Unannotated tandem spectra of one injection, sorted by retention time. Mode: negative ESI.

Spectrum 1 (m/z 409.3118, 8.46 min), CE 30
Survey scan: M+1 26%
# MZ, Rel. Int.
335.2374, 11
409.3121, 100

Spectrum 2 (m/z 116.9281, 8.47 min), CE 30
# MZ, Rel. Int.
100.9240, 100

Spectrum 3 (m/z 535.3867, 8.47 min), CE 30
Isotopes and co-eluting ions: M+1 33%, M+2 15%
# MZ, Rel. Int.
255.2321, 48
489.3804, 100

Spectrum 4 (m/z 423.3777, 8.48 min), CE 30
# MZ, Rel. Int.
167.0110, 4
255.2329, 100

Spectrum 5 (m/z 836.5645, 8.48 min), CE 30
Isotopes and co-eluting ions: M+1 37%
# MZ, Rel. Int.
740.5718, 100

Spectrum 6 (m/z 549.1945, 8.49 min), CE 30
# MZ, Rel. Int.
178.8856, 95
194.9125, 68
210.9084, 82
549.1943, 100

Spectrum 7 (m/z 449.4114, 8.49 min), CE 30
# MZ, Rel. Int.
281.2487, 100

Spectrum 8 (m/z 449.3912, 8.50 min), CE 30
# MZ, Rel. Int.
281.2487, 100

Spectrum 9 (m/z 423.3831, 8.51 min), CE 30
# MZ, Rel. Int.
167.0112, 5
255.2330, 100

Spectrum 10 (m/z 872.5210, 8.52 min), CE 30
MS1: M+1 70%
# MZ, Rel. Int.
100.9334, 40
130.9439, 100

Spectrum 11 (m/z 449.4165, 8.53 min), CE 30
# MZ, Rel. Int.
281.2488, 100

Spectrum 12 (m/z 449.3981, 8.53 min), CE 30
# MZ, Rel. Int.
281.2487, 100

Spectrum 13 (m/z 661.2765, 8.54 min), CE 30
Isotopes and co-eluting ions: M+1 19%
# MZ, Rel. Int.
152.9962, 100
171.0065, 94
255.2336, 44
433.2357, 39
661.2749, 28

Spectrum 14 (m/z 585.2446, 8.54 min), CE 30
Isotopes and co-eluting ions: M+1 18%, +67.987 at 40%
# MZ, Rel. Int.
167.0110, 5
281.2474, 100
449.2669, 33

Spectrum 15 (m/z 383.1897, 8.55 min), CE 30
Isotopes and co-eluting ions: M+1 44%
# MZ, Rel. Int.
100.9331, 32
116.9278, 100

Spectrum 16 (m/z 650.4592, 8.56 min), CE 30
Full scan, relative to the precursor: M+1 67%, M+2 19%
# MZ, Rel. Int.
283.2629, 12
322.1985, 4
366.1874, 100
650.4607, 66

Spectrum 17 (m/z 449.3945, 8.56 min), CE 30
# MZ, Rel. Int.
281.2487, 100

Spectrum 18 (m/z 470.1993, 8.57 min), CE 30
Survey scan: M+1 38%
# MZ, Rel. Int.
201.0103, 53
381.2099, 100
414.2045, 54

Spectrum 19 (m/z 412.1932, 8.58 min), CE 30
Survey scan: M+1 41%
# MZ, Rel. Int.
101.9403, 48
283.2621, 100

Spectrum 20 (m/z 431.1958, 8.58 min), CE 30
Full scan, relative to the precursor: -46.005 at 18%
# MZ, Rel. Int.
102.9334, 100
289.1440, 96
291.1598, 45
337.1680, 46

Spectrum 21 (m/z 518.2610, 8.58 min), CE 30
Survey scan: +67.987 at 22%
# MZ, Rel. Int.
281.2494, 28
282.2516, 100

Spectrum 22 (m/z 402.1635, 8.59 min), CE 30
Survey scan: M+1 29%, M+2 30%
# MZ, Rel. Int.
118.8989, 87
119.9075, 100

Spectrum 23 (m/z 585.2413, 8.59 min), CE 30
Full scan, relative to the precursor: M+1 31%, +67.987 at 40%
# MZ, Rel. Int.
281.2489, 100
449.2699, 21

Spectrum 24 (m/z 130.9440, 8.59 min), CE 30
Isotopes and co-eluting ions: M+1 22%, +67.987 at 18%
# MZ, Rel. Int.
100.9330, 100

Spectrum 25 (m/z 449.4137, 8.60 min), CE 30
# MZ, Rel. Int.
281.2487, 100

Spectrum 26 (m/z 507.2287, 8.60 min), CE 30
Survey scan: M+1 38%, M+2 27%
# MZ, Rel. Int.
281.2479, 100

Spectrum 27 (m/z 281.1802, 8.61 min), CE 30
# MZ, Rel. Int.
100.9318, 100

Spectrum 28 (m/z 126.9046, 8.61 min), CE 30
# MZ, Rel. Int.
126.9044, 100

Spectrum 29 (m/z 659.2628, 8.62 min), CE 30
# MZ, Rel. Int.
152.9951, 94
171.0061, 100
431.2232, 58

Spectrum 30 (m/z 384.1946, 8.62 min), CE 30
# MZ, Rel. Int.
116.9281, 100
117.9286, 100
360.2530, 15

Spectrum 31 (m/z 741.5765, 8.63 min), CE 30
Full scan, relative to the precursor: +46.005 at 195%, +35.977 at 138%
# MZ, Rel. Int.
561.5118, 86
741.5784, 100

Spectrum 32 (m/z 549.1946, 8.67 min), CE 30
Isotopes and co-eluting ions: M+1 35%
# MZ, Rel. Int.
193.9087, 58
196.6565, 30
447.1615, 100

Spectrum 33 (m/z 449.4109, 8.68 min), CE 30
# MZ, Rel. Int.
281.2488, 100

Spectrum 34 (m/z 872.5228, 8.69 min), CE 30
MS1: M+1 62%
# MZ, Rel. Int.
100.9327, 44
126.4513, 7
130.9436, 100

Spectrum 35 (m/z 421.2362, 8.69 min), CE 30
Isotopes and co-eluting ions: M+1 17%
# MZ, Rel. Int.
185.0211, 100

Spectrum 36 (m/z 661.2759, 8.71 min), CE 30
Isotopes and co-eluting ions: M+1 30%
# MZ, Rel. Int.
152.9960, 100
171.0057, 92
255.2331, 55
433.2393, 38
661.2734, 23

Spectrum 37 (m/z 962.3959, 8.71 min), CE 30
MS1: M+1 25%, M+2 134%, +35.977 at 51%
# MZ, Rel. Int.
128.3077, 100

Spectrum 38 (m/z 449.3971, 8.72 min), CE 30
# MZ, Rel. Int.
281.2488, 100

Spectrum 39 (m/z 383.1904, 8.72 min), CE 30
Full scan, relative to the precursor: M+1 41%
# MZ, Rel. Int.
100.9321, 20
116.9285, 100

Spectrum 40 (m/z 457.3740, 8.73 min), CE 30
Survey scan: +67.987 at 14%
# MZ, Rel. Int.
313.2575, 20
367.3072, 5
385.3158, 100
457.3744, 28

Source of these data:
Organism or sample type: Ipomoea batatas
Instrument: Shimadzu LCMS-9030
Study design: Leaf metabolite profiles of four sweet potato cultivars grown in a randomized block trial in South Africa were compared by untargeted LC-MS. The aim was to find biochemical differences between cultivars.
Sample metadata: method: reversed-phase C18, negative mode, Shimadzu LCMS-9030 qTOF; strain: Jane; material: leaves; extract: 80% methanol; sample source: leaves Biological Replication
Project: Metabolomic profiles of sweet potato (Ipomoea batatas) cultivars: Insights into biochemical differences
